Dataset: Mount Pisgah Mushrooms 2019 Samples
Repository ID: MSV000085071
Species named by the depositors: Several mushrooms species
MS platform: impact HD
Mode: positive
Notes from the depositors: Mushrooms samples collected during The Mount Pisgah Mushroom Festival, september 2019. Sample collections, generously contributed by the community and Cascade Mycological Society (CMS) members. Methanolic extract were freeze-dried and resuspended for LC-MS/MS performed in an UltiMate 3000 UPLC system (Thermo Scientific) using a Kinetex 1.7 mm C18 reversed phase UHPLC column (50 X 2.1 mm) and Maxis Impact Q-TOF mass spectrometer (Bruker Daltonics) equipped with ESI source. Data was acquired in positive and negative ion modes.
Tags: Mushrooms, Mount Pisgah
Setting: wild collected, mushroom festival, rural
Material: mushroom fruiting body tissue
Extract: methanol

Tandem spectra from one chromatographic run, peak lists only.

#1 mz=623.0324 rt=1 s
(623.0323 : 100)|(540.0046 : 83)|(477.9857 : 31)|(558.0153 : 27)|(475.9882 : 19)|(455.9824 : 18)|(393.9643 : 17)|(413.9712 : 11)|(415.9662 : 10)|(331.9442 : 9)

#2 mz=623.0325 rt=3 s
(623.0321 : 100)|(540.0038 : 76)|(477.9854 : 31)|(558.0151 : 26)|(475.9890 : 17)|(393.9640 : 14)|(455.9823 : 13)|(415.9653 : 10)|(413.9706 : 10)|(331.9450 : 9)

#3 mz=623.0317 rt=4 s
(623.0325 : 100)|(540.0037 : 87)|(477.9859 : 31)|(558.0152 : 26)|(393.9637 : 19)|(475.9891 : 17)|(455.9830 : 14)|(415.9680 : 12)|(413.9708 : 11)|(331.9438 : 9)

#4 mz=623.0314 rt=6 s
(623.0313 : 100)|(540.0036 : 86)|(477.9852 : 32)|(558.0152 : 26)|(393.9643 : 18)|(475.9893 : 18)|(455.9818 : 15)|(415.9669 : 12)|(413.9707 : 11)|(541.0059 : 9)

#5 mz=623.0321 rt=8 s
(623.0317 : 100)|(540.0043 : 79)|(477.9858 : 27)|(558.0157 : 22)|(475.9900 : 16)|(455.9826 : 15)|(393.9637 : 14)|(415.9661 : 10)|(413.9706 : 8)|(331.9453 : 8)

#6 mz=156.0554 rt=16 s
(110.0454 : 100)|(83.0312 : 46)|(93.0167 : 36)|(82.0237 : 19)|(95.0331 : 9)|(81.0158 : 9)|(111.0484 : 4)

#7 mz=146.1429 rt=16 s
(84.0157 : 100)|(84.0517 : 56)|(72.0502 : 46)|(112.0861 : 19)|(130.0258 : 10)|(85.0548 : 6)|(128.0258 : 6)|(85.0213 : 5)

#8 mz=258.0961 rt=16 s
(124.9754 : 100)|(104.0802 : 69)|(184.0540 : 65)|(86.0676 : 26)|(98.9568 : 13)|(166.0421 : 13)|(258.0961 : 6)

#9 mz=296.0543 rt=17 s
(104.0802 : 100)|(86.0678 : 25)|(236.9771 : 24)|(296.0536 : 9)|(105.0836 : 5)

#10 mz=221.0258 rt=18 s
(87.9934 : 100)|(138.0318 : 84)|(134.0027 : 35)|(144.0431 : 35)|(96.0168 : 31)|(126.0305 : 29)|(204.0841 : 23)|(98.0343 : 18)|(134.0729 : 16)|(161.0232 : 16)

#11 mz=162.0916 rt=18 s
(162.0918 : 100)|(102.0643 : 96)|(103.0121 : 80)|(84.9993 : 54)|(84.0152 : 12)|(60.0491 : 5)

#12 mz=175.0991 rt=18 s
(70.0345 : 100)|(114.0295 : 22)|(130.0744 : 17)|(116.0455 : 9)|(96.0175 : 8)|(175.1001 : 6)

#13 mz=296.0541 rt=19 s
(104.0804 : 100)|(86.0678 : 25)|(236.9777 : 22)|(296.0527 : 8)|(118.0612 : 6)|(116.0452 : 5)|(166.0512 : 4)

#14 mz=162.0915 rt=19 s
(162.0915 : 100)|(102.0647 : 77)|(103.0122 : 70)|(84.9994 : 47)|(84.0156 : 11)|(60.0487 : 3)

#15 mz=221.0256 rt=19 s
(87.9928 : 100)|(138.0317 : 94)|(126.0302 : 36)|(144.0430 : 33)|(134.0030 : 32)|(96.0164 : 24)|(204.0850 : 21)|(97.0008 : 15)|(139.0344 : 15)|(84.0152 : 15)

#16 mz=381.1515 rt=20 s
(261.0558 : 100)|(337.1593 : 51)|(278.0828 : 42)|(166.9959 : 16)|(262.0585 : 15)|(127.0082 : 11)|(294.0788 : 11)|(95.0324 : 9)|(338.1632 : 9)|(228.0733 : 9)

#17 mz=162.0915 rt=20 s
(162.0912 : 100)|(102.0647 : 97)|(103.0122 : 66)|(84.9997 : 46)|(84.0155 : 25)|(103.0662 : 5)|(60.0492 : 4)

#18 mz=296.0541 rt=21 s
(166.0514 : 100)|(104.0801 : 58)|(118.0614 : 21)|(72.0501 : 16)|(86.0679 : 15)|(236.9769 : 13)|(149.0235 : 10)|(167.0354 : 9)|(84.0155 : 8)|(130.0271 : 8)

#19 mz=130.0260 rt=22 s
(84.0155 : 100)|(84.0510 : 32)|(86.0688 : 19)|(85.0180 : 10)|(70.0336 : 10)|(82.0340 : 5)|(71.0376 : 5)

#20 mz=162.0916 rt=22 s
(102.0650 : 100)|(162.0918 : 92)|(103.0119 : 61)|(84.9998 : 60)|(84.0145 : 30)|(120.0563 : 17)|(107.0305 : 9)|(110.0441 : 8)|(74.0309 : 6)|(103.0638 : 6)

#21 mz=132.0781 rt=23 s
(86.0678 : 100)|(69.0396 : 20)|(84.0157 : 13)|(87.0705 : 9)|(84.0514 : 6)|(73.0335 : 6)

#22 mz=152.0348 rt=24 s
(135.0067 : 100)|(110.0090 : 31)|(152.0350 : 24)|(136.0083 : 8)|(79.9941 : 5)|(82.0112 : 4)|(128.0222 : 4)

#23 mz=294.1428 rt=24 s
(230.1230 : 100)|(258.1194 : 42)|(212.1111 : 30)|(276.1308 : 26)|(161.0472 : 23)|(86.0675 : 14)|(128.0831 : 12)|(231.1266 : 10)|(132.0783 : 10)|(143.0354 : 9)

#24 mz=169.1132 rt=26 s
(70.0343 : 100)|(100.0484 : 48)|(149.0857 : 10)|(169.1126 : 8)|(110.0456 : 7)|(113.0347 : 5)|(134.0361 : 4)|(140.0114 : 4)

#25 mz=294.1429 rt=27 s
(230.1228 : 100)|(258.1193 : 43)|(212.1106 : 34)|(161.0476 : 26)|(276.1310 : 23)|(86.0676 : 14)|(143.0352 : 11)|(128.0833 : 10)|(88.0108 : 8)|(127.0142 : 8)

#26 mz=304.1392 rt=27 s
(162.0548 : 100)|(144.0427 : 81)|(110.0450 : 72)|(115.0607 : 31)|(84.0156 : 31)|(86.0673 : 31)|(102.0284 : 28)|(173.1092 : 19)|(187.0875 : 11)|(116.0452 : 11)

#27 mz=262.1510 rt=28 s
(84.9995 : 100)|(262.1504 : 17)|(144.0795 : 14)|(204.0845 : 8)|(86.0675 : 8)|(103.0123 : 7)|(84.0523 : 7)|(203.0741 : 6)|(110.0449 : 6)|(200.1109 : 5)

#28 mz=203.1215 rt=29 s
(142.0636 : 100)|(124.0514 : 37)|(82.0359 : 28)|(86.0672 : 20)|(143.0667 : 8)|(84.0511 : 8)|(110.0347 : 8)|(167.0130 : 5)|(120.0569 : 5)|(96.0514 : 4)

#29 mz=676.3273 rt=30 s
(676.3266 : 100)|(232.1254 : 31)|(347.1585 : 18)|(187.1257 : 8)|(632.3005 : 5)|(175.0991 : 5)|(215.0987 : 4)|(158.0710 : 4)|(233.1286 : 4)|(445.1658 : 3)

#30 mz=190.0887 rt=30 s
(85.0363 : 100)|(84.0516 : 41)|(147.0334 : 29)|(102.0639 : 27)|(144.0800 : 18)|(95.0315 : 14)|(148.0752 : 13)|(147.0699 : 12)|(67.0238 : 12)|(110.0445 : 12)

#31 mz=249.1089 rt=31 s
(204.0842 : 100)|(232.0810 : 82)|(205.0877 : 11)|(233.0842 : 10)|(187.0569 : 7)|(189.0701 : 6)|(217.0571 : 6)|(161.0388 : 6)|(202.0682 : 5)|(175.0552 : 5)

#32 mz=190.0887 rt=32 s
(85.0358 : 100)|(84.0523 : 41)|(102.0635 : 30)|(148.0717 : 28)|(67.0229 : 23)|(120.0562 : 18)|(147.0339 : 15)|(168.0055 : 10)|(147.0720 : 10)|(144.0811 : 9)

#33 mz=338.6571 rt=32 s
(187.1258 : 100)|(232.1244 : 76)|(120.0565 : 38)|(86.0675 : 34)|(158.0708 : 33)|(143.0970 : 20)|(160.0552 : 19)|(175.0984 : 19)|(110.0451 : 19)|(101.0445 : 16)

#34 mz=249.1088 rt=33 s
(204.0844 : 100)|(232.0809 : 81)|(232.1384 : 11)|(205.0878 : 10)|(187.0560 : 10)|(233.0854 : 7)|(189.0702 : 7)|(175.0560 : 6)|(161.0396 : 5)|(217.0562 : 5)

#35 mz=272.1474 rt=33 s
(140.0117 : 100)|(121.9985 : 74)|(144.0425 : 62)|(201.1054 : 62)|(70.0341 : 55)|(84.0161 : 27)|(84.0515 : 13)|(141.0796 : 12)|(100.0477 : 10)|(127.0634 : 10)

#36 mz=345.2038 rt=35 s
(86.0678 : 100)|(185.1457 : 82)|(133.0375 : 79)|(72.0501 : 37)|(246.1310 : 27)|(229.1022 : 21)|(181.0785 : 19)|(173.1084 : 16)|(129.0774 : 15)|(84.0526 : 11)

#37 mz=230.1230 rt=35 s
(84.9993 : 100)|(100.0491 : 14)|(171.0455 : 12)|(84.0515 : 11)|(86.0677 : 10)|(110.0443 : 8)|(130.0630 : 7)|(129.0790 : 6)|(230.1221 : 5)|(203.0971 : 5)

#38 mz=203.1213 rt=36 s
(86.0675 : 100)|(110.0447 : 37)|(132.0789 : 21)|(70.0350 : 18)|(84.0500 : 16)|(103.0267 : 15)|(100.0486 : 14)|(156.0591 : 12)|(120.0576 : 12)|(87.0719 : 10)

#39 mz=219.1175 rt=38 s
(86.0676 : 100)|(110.0448 : 42)|(132.0773 : 31)|(84.0522 : 16)|(173.1073 : 13)|(132.0219 : 10)|(170.0726 : 9)|(60.0128 : 9)|(105.0420 : 9)|(122.0328 : 8)

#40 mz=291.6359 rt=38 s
(156.0554 : 100)|(110.0453 : 54)|(257.1103 : 26)|(86.0679 : 24)|(213.0714 : 14)|(173.1079 : 14)|(185.0713 : 13)|(239.0982 : 11)|(70.0340 : 10)|(120.0562 : 8)

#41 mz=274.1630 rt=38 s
(86.0677 : 100)|(157.1116 : 30)|(161.0707 : 14)|(129.0784 : 12)|(202.0682 : 11)|(175.0999 : 11)|(160.0543 : 10)|(70.0341 : 9)|(110.0454 : 9)|(120.0556 : 9)

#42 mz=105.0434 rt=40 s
(77.0087 : 100)|(103.0266 : 46)|(95.0217 : 35)|(105.0431 : 20)|(79.0244 : 17)|(78.0133 : 16)

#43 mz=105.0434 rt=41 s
(77.0084 : 100)|(95.0212 : 40)|(103.0273 : 35)|(79.0243 : 27)|(78.0117 : 13)|(105.0423 : 12)

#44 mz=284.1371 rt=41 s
(105.0433 : 100)|(266.1249 : 57)|(134.0728 : 27)|(248.1130 : 14)|(106.0467 : 7)|(267.1279 : 7)

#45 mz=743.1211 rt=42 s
(622.0284 : 100)|(105.0432 : 16)|(623.0316 : 16)|(122.0714 : 15)

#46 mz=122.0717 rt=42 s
(105.0433 : 100)|(103.0274 : 65)|(77.0087 : 51)|(79.0245 : 39)|(105.0182 : 33)|(95.0214 : 23)|(106.0469 : 12)|(104.0317 : 10)|(78.0121 : 5)

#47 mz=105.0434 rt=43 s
(77.0084 : 100)|(103.0280 : 43)|(95.0209 : 26)|(79.0257 : 22)|(105.0446 : 15)|(78.0113 : 8)|(96.0247 : 5)

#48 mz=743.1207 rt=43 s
(622.0286 : 100)|(623.0311 : 15)|(122.0718 : 14)|(105.0432 : 14)

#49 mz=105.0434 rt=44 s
(77.0089 : 100)|(103.0267 : 35)|(95.0222 : 34)|(105.0438 : 19)|(79.0245 : 15)|(78.0112 : 14)|(80.0282 : 4)|(102.0187 : 4)

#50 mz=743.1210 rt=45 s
(622.0285 : 100)|(105.0433 : 15)|(623.0312 : 15)|(122.0716 : 14)

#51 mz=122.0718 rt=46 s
(105.0433 : 100)|(103.0276 : 73)|(77.0086 : 58)|(79.0245 : 40)|(105.0184 : 34)|(95.0211 : 23)|(106.0465 : 12)|(104.0314 : 11)|(78.0117 : 5)

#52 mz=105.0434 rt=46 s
(77.0080 : 100)|(103.0275 : 50)|(95.0216 : 37)|(105.0430 : 22)|(78.0112 : 19)|(79.0246 : 10)|(96.0210 : 5)

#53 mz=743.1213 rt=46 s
(622.0288 : 100)|(623.0328 : 17)|(105.0432 : 16)|(122.0716 : 15)

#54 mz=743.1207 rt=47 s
(622.0284 : 100)|(105.0433 : 17)|(623.0315 : 17)|(122.0715 : 16)

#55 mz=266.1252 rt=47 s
(105.0433 : 100)|(266.1246 : 20)|(134.0728 : 12)|(248.1143 : 8)|(136.0395 : 7)|(103.0275 : 6)|(106.0475 : 4)

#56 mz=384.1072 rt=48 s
(252.0580 : 100)|(162.0565 : 20)|(188.0389 : 17)|(136.0388 : 17)|(234.0464 : 16)|(192.0331 : 15)|(206.0497 : 10)|(120.0561 : 7)|(253.0622 : 6)|(384.1092 : 4)

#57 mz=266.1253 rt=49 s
(105.0433 : 100)|(266.1246 : 17)|(134.0730 : 15)|(248.1134 : 11)|(106.0465 : 8)|(136.0381 : 6)|(103.0274 : 5)

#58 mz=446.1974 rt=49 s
(266.1248 : 100)|(248.1139 : 26)|(267.1281 : 18)|(233.1125 : 13)|(105.0431 : 12)|(428.1852 : 11)|(249.1160 : 7)|(129.0780 : 6)|(134.0727 : 5)

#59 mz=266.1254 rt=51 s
(105.0433 : 100)|(266.1249 : 18)|(248.1138 : 11)|(134.0729 : 10)|(106.0465 : 7)|(103.0273 : 5)

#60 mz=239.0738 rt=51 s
(105.0431 : 100)|(120.0555 : 12)|(190.0664 : 10)|(180.0814 : 8)|(194.0994 : 7)|(103.0276 : 6)|(106.0465 : 6)|(132.0575 : 5)|(162.0705 : 5)|(95.0222 : 5)

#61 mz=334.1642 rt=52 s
(156.0555 : 100)|(110.0453 : 50)|(185.1458 : 41)|(86.0676 : 36)|(271.0902 : 31)|(253.0792 : 17)|(72.0502 : 16)|(233.1132 : 15)|(70.0342 : 9)|(225.0816 : 8)

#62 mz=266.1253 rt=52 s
(105.0433 : 100)|(266.1251 : 16)|(134.0726 : 11)|(248.1134 : 11)|(106.0471 : 8)|(103.0279 : 6)

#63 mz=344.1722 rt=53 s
(231.0818 : 100)|(70.0345 : 23)|(86.0673 : 10)|(129.0784 : 9)|(232.0833 : 8)|(183.1304 : 5)|(84.0508 : 5)

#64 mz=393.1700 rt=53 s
(159.0704 : 100)|(120.0559 : 57)|(130.0397 : 38)|(187.1253 : 25)|(170.0399 : 24)|(147.0543 : 23)|(309.1696 : 20)|(230.1218 : 18)|(132.0566 : 18)|(176.0879 : 18)

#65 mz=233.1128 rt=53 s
(164.0498 : 100)|(233.1127 : 64)|(190.0676 : 11)|(204.0843 : 9)|(165.0531 : 8)|(176.0511 : 5)

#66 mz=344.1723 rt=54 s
(231.0816 : 100)|(70.0343 : 35)|(86.0678 : 27)|(129.0788 : 23)|(201.1051 : 18)|(183.0931 : 16)|(116.0451 : 12)|(126.0305 : 11)|(84.0517 : 10)|(232.0858 : 10)

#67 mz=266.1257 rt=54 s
(105.0433 : 100)|(120.0556 : 35)|(266.1245 : 12)|(136.0379 : 12)|(129.0775 : 10)|(84.0516 : 10)|(110.0455 : 9)|(134.0726 : 8)|(103.0264 : 8)|(248.1131 : 8)

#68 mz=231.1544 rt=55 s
(164.0498 : 100)|(116.0449 : 20)|(86.0675 : 17)|(70.0340 : 11)|(190.0676 : 10)|(204.0838 : 9)|(72.0498 : 4)|(84.0514 : 4)|(137.0368 : 4)

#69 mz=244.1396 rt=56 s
(84.9995 : 100)|(185.0625 : 14)|(83.0197 : 12)|(144.0804 : 9)|(182.0454 : 6)|(231.0757 : 6)|(84.0521 : 5)|(242.0875 : 5)|(244.1382 : 5)|(101.0349 : 5)

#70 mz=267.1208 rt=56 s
(120.0558 : 100)|(166.0654 : 26)|(74.0302 : 15)|(121.0584 : 6)|(105.0433 : 6)|(158.0748 : 5)|(103.0272 : 5)

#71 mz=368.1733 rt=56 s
(120.0559 : 100)|(221.1120 : 59)|(310.1180 : 45)|(176.0872 : 32)|(110.0452 : 21)|(129.0778 : 21)|(221.0888 : 19)|(177.0841 : 17)|(158.0760 : 14)|(101.0442 : 10)

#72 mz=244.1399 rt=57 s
(84.9996 : 100)|(185.0618 : 14)|(144.0808 : 11)|(83.0199 : 10)|(99.0166 : 9)|(244.1413 : 8)|(86.0031 : 6)|(120.0563 : 6)|(84.0523 : 5)

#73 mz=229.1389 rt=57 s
(202.0686 : 100)|(116.0457 : 93)|(216.0720 : 63)|(164.0497 : 60)|(214.0692 : 52)|(199.0456 : 51)|(138.0691 : 45)|(86.0676 : 42)|(168.0598 : 40)|(196.0572 : 31)

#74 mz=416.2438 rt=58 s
(143.0951 : 100)|(133.0369 : 63)|(171.0925 : 54)|(86.0676 : 40)|(246.1298 : 34)|(229.1029 : 24)|(72.0497 : 14)|(144.0982 : 9)|(185.1465 : 9)|(247.1323 : 5)

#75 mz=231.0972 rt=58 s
(231.0972 : 100)|(202.0684 : 23)|(164.0498 : 21)|(216.0731 : 16)|(214.0694 : 13)|(199.0447 : 13)|(168.0607 : 10)|(196.0564 : 7)|(188.0521 : 6)|(116.0448 : 6)

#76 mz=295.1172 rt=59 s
(120.0557 : 100)|(166.0661 : 28)|(84.0155 : 22)|(136.0389 : 17)|(121.0597 : 10)|(231.0973 : 8)|(102.0283 : 6)|(103.0280 : 6)|(186.0721 : 4)

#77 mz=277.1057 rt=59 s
(120.0565 : 100)|(159.0708 : 91)|(231.0965 : 66)|(144.0571 : 45)|(132.0565 : 34)|(170.0403 : 30)|(105.0432 : 30)|(130.0402 : 21)|(129.0786 : 20)|(175.1027 : 20)

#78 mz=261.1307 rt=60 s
(84.0154 : 100)|(86.0679 : 79)|(198.0933 : 30)|(142.0271 : 26)|(84.0517 : 21)|(132.0781 : 20)|(130.0268 : 20)|(244.1040 : 11)|(169.0654 : 10)|(110.0460 : 9)

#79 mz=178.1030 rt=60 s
(105.0434 : 100)|(103.0272 : 21)|(79.0247 : 13)|(149.0858 : 10)|(105.0179 : 9)|(77.0085 : 6)|(106.0464 : 6)|(95.0216 : 5)

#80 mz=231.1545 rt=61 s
(72.0500 : 100)|(164.0507 : 22)|(86.0678 : 17)|(216.0733 : 12)|(202.0687 : 12)|(199.0452 : 11)|(214.0691 : 10)|(132.0789 : 8)|(116.0451 : 7)|(168.0603 : 7)

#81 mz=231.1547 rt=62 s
(72.0502 : 100)|(86.0677 : 25)|(164.0500 : 24)|(116.0450 : 13)|(132.0769 : 7)|(70.0346 : 7)|(216.0714 : 6)|(202.0694 : 6)|(214.0666 : 6)|(196.0573 : 5)

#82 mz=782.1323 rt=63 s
(144.0581 : 100)|(161.0861 : 19)|(622.0286 : 18)|(145.0612 : 12)

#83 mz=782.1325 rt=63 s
(144.0583 : 100)|(161.0865 : 20)|(622.0289 : 19)|(145.0618 : 13)

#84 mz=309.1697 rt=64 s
(265.1774 : 100)|(222.1327 : 46)|(94.0374 : 26)|(247.1653 : 16)|(120.0560 : 14)|(266.1807 : 13)|(248.1504 : 12)|(204.1212 : 7)|(230.1394 : 6)|(223.1373 : 6)

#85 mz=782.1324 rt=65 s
(144.0581 : 100)|(161.0861 : 19)|(622.0283 : 17)|(145.0614 : 13)

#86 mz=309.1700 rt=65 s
(265.1776 : 100)|(222.1326 : 52)|(94.0370 : 27)|(247.1657 : 24)|(120.0558 : 15)|(248.1506 : 15)|(266.1805 : 13)|(204.1217 : 8)|(230.1390 : 7)|(107.0460 : 6)

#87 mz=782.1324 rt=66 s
(144.0582 : 100)|(622.0288 : 19)|(161.0863 : 17)|(145.0619 : 12)

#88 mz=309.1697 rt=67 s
(265.1777 : 100)|(222.1325 : 52)|(94.0370 : 27)|(247.1654 : 22)|(266.1784 : 15)|(120.0557 : 13)|(248.1515 : 12)|(230.1386 : 7)|(223.1347 : 7)|(204.1210 : 6)

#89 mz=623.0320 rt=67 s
(623.0308 : 100)|(540.0033 : 77)|(477.9857 : 31)|(558.0149 : 24)|(455.9843 : 16)|(393.9652 : 15)|(475.9903 : 14)|(413.9695 : 10)|(415.9656 : 10)|(541.0070 : 9)

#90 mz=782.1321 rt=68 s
(144.0582 : 100)|(622.0285 : 19)|(161.0863 : 18)|(145.0618 : 13)

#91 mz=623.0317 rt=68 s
(623.0314 : 100)|(540.0034 : 80)|(477.9857 : 27)|(558.0156 : 25)|(475.9902 : 19)|(393.9632 : 17)|(455.9839 : 17)|(415.9656 : 10)|(413.9720 : 10)|(541.0060 : 9)

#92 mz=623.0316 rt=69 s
(623.0311 : 100)|(540.0031 : 94)|(477.9850 : 35)|(558.0153 : 31)|(475.9891 : 22)|(393.9628 : 22)|(455.9829 : 15)|(415.9650 : 14)|(413.9695 : 11)|(331.9440 : 11)

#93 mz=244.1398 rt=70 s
(144.0579 : 100)|(84.9995 : 95)|(168.0443 : 33)|(83.0206 : 16)|(185.0599 : 16)|(145.0620 : 13)|(224.0743 : 11)|(169.0485 : 11)|(110.0444 : 7)|(84.9284 : 5)

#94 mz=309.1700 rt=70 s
(265.1771 : 100)|(222.1325 : 77)|(94.0370 : 47)|(230.1396 : 21)|(247.1634 : 16)|(248.1523 : 15)|(266.1830 : 13)|(144.0562 : 12)|(120.0566 : 12)|(220.1205 : 12)

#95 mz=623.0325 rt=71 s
(623.0320 : 100)|(540.0043 : 86)|(477.9857 : 31)|(558.0146 : 27)|(475.9879 : 19)|(393.9627 : 17)|(455.9821 : 15)|(415.9673 : 13)|(413.9690 : 11)|(331.9440 : 10)

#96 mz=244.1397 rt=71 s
(84.9993 : 100)|(144.0592 : 49)|(83.0199 : 17)|(185.0607 : 17)|(168.0439 : 12)|(145.0604 : 6)|(244.1374 : 6)|(87.0050 : 5)|(101.0324 : 5)|(224.0750 : 4)

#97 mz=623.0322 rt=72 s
(623.0322 : 100)|(540.0038 : 90)|(477.9853 : 30)|(558.0148 : 28)|(475.9904 : 20)|(393.9632 : 19)|(455.9829 : 18)|(413.9702 : 13)|(415.9666 : 13)|(541.0073 : 11)

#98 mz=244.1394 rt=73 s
(84.9994 : 100)|(144.0586 : 27)|(83.0197 : 17)|(185.0610 : 12)|(144.0786 : 6)|(101.0331 : 6)|(86.0027 : 5)|(244.1389 : 4)|(145.0605 : 4)

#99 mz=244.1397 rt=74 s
(84.9996 : 100)|(83.0198 : 20)|(144.0596 : 14)|(185.0605 : 10)|(101.0330 : 7)

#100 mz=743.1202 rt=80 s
(622.0300 : 100)|(122.0722 : 16)|(623.0409 : 15)|(105.0436 : 12)|(644.0117 : 7)
